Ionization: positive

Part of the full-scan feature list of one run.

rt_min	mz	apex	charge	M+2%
6.76	126.993	3.2e3	-	-
6.76	272.933	4.3e3	-	-
6.77	590.426	8.6e3	1	-
6.77	255.945	6.7e3	-	-
6.77	239.966	5.6e3	-	-
6.77	604.406	5.0e3	1	-
6.77	337.104	4.1e3	-	-
6.77	218.151	3.2e3	-	-
6.77	125.085	6.3e3	-	-
6.78	110.008	1.0e4	-	-
6.79	128.019	5.2e3	-	-
6.79	349.276	3.1e3	-	-
6.79	546.398	7.4e3	1	-
6.79	677.338	7.3e3	1	16
6.79	512.307	4.7e3	1	-
6.79	151.035	3.8e3	-	-
6.79	264.640	3.7e3	-	-
6.79	485.234	3.6e3	-	-
6.79	349.272	3.2e3	-	-
6.80	536.370	1.0e4	-	-
6.80	394.269	9.4e3	1	-
6.80	450.283	5.4e3	-	-
6.80	215.092	5.1e3	-	-
6.80	372.282	3.3e3	1	-
6.80	560.380	4.5e3	1	-
6.80	226.157	3.4e3	-	-
6.81	262.120	5.9e3	2	-
6.81	413.266	3.7e3	-	-
6.81	313.273	1.0e4	1	-
6.81	523.232	7.9e3	1	-
6.81	507.266	7.7e3	1	18
6.81	262.123	6.1e3	-	-
6.81	502.373	4.8e3	1	-
6.82	261.130	3.8e3	-	-
6.83	419.276	5.5e3	1	-
6.83	463.301	4.9e3	-	-
6.83	644.374	3.8e3	1	-
6.84	375.249	5.6e3	-	-
6.85	474.294	2.4e4	1	-
6.85	245.635	2.2e4	2	-
6.85	490.260	1.2e4	-	-
6.85	452.529	1.1e4	-	-
6.85	447.215	1.1e4	1	-
6.85	360.361	1.0e4	1	-
6.85	574.386	5.1e3	1	-
6.85	280.300	4.9e3	1	-
6.85	516.354	3.6e3	-	-
6.86	280.297	4.5e3	-	-
6.87	450.353	5.8e3	-	-
6.87	722.515	3.3e3	1	-
6.88	477.227	9.2e3	-	-
6.88	480.306	4.1e3	-	-
6.88	520.273	1.4e4	1	-
6.88	261.137	8.5e3	-	-
6.90	524.607	7.1e3	-	-
6.90	490.329	7.1e3	-	-
6.90	323.639	4.5e3	2	-
6.91	608.321	9.3e3	1	-
6.91	506.359	3.2e3	-	-
6.91	431.254	4.7e3	1	-
6.91	290.665	3.5e3	-	-
6.91	437.197	3.2e3	-	-
6.93	487.210	4.1e3	-	-
6.93	471.246	3.9e3	-	-
6.94	255.942	5.8e3	-	-
6.94	362.236	3.6e3	-	-
6.94	399.769	5.8e3	-	-
6.95	312.362	7.7e3	-	-
6.95	413.272	3.7e3	-	-
6.95	266.935	3.1e3	-	-
6.95	217.104	5.8e3	-	-
6.95	277.216	3.9e3	-	-
6.96	255.945	5.7e3	-	-
6.96	437.191	3.6e3	-	-
6.96	115.963	7.4e3	-	-
6.96	627.532	5.0e3	-	-
6.97	158.028	2.0e4	-	-
6.97	309.204	7.7e3	1	-
6.97	400.380	4.3e3	-	-
6.97	478.328	8.6e3	1	-
6.97	526.313	8.0e3	1	-
6.97	229.139	4.1e3	-	-
6.97	297.239	3.8e3	-	-
6.97	117.959	3.2e3	-	-
6.97	282.635	3.1e3	-	-
6.98	413.267	4.6e3	-	-
6.98	688.520	3.3e3	1	-
6.98	225.911	9.5e3	-	-
6.98	450.289	4.4e3	-	-
6.99	165.988	8.8e3	-	-
6.99	272.936	3.3e3	-	-
6.99	508.339	3.8e3	-	-
7.00	628.382	9.0e3	1	10
7.00	441.186	6.4e3	1	-
7.00	644.493	3.7e3	-	-
7.00	285.241	3.5e3	-	-
7.01	338.340	3.1e3	-	-
7.02	808.581	1.5e4	1	-
7.02	725.554	1.2e4	1	-
7.02	572.368	1.0e4	-	-
7.02	727.570	9.9e3	1	-
7.02	448.289	7.5e3	-	-
7.02	550.386	7.1e3	1	-
7.02	480.405	3.9e3	1	-
7.02	588.257	7.2e3	-	-
7.02	302.615	6.7e3	-	-
7.02	583.267	6.4e3	1	-
7.02	835.662	4.4e3	-	-
7.02	495.239	3.9e3	-	-
7.02	600.467	3.9e3	-	-
7.02	620.191	3.7e3	-	-
7.02	828.544	3.5e3	-	-
7.02	262.637	3.5e3	-	-
7.02	605.249	3.4e3	-	-
7.02	577.245	3.1e3	-	-
7.03	963.635	2.2e4	1	12
7.03	504.533	1.8e4	-	-
7.03	518.254	1.5e4	-	-
7.03	421.270	1.2e4	1	-
7.03	520.773	8.8e3	-	-
7.03	529.255	8.3e3	2	-
7.03	493.812	8.2e3	2	-
7.03	290.140	8.0e3	-	-
7.03	512.282	7.0e3	2	-
7.03	760.925	6.8e3	2	-
7.03	279.612	5.3e3	-	-
7.03	270.625	3.7e3	-	-
7.03	483.945	1.5e4	-	-
7.03	464.532	1.1e4	-	-
7.03	500.245	9.7e3	-	-
7.03	985.611	8.3e3	1	27
7.03	271.980	5.3e3	-	-
7.03	443.251	5.2e3	-	-
7.03	252.649	4.6e3	2	-
7.03	530.255	4.5e3	-	-
7.03	940.533	4.1e3	1	-
7.03	459.220	3.9e3	-	-
7.03	367.180	3.6e3	2	-
7.04	503.290	3.2e3	-	-
7.04	781.948	5.4e3	2	-
7.05	514.331	1.7e4	2	-
7.05	531.309	1.0e4	2	-
7.05	273.670	8.8e3	-	-
7.05	283.175	5.7e3	-	-
7.05	500.799	4.9e3	-	-
7.05	177.957	4.5e3	-	-
7.05	556.443	3.1e3	-	-
7.05	627.469	1.3e4	-	-
7.05	184.072	1.0e4	-	-
7.05	541.295	9.8e3	2	-
7.05	370.365	8.3e3	1	-
7.05	533.307	6.4e3	2	-
7.05	491.793	4.6e3	2	-
7.05	794.991	4.6e3	2	-
7.05	550.288	3.9e3	2	-
7.05	272.659	3.5e3	-	-
7.06	646.278	1.8e4	1	18
7.06	530.377	1.3e4	-	-
7.06	294.188	1.1e4	1	-
7.06	526.173	1.1e4	-	-
7.06	805.025	7.4e3	2	-
7.06	808.027	5.9e3	2	-
7.06	528.918	3.8e3	-	-
7.06	312.161	3.7e3	-	-
7.06	839.522	3.5e3	2	-
7.06	510.768	3.2e3	2	-
7.06	282.673	2.0e4	-	-
7.06	323.638	1.5e4	2	-
7.06	552.330	1.0e4	2	-
7.06	303.193	7.6e3	2	-
7.06	311.162	7.5e3	2	-
7.06	805.524	7.0e3	-	-
7.06	315.651	6.3e3	2	-
7.06	283.661	5.7e3	-	-
7.07	625.312	1.3e4	-	-
7.07	535.357	8.7e3	2	-
7.07	554.333	8.2e3	2	-
7.07	626.301	7.5e3	1	-
7.07	332.626	6.9e3	-	-
7.07	294.686	5.0e3	2	-
7.07	512.416	4.3e3	1	-
7.07	375.212	3.8e3	3	-
7.07	299.655	3.2e3	-	-
7.07	585.830	3.2e3	2	-
7.07	388.206	3.1e3	2	-
7.07	592.346	9.0e3	1	20
7.07	735.417	8.6e3	1	-
7.07	614.336	7.4e3	-	-
7.07	630.303	4.7e3	-	-
7.07	332.132	3.8e3	-	-
7.08	600.401	5.7e3	1	-
7.09	396.382	3.8e3	1	-
7.10	125.084	6.7e3	-	-
7.10	339.288	5.6e3	1	-
7.10	429.318	4.3e3	-	-
7.10	475.280	4.2e3	-	-
7.11	488.358	2.0e4	-	-
7.12	385.291	5.6e3	1	71
7.12	297.240	5.3e3	-	-
7.12	295.240	3.9e3	1	-
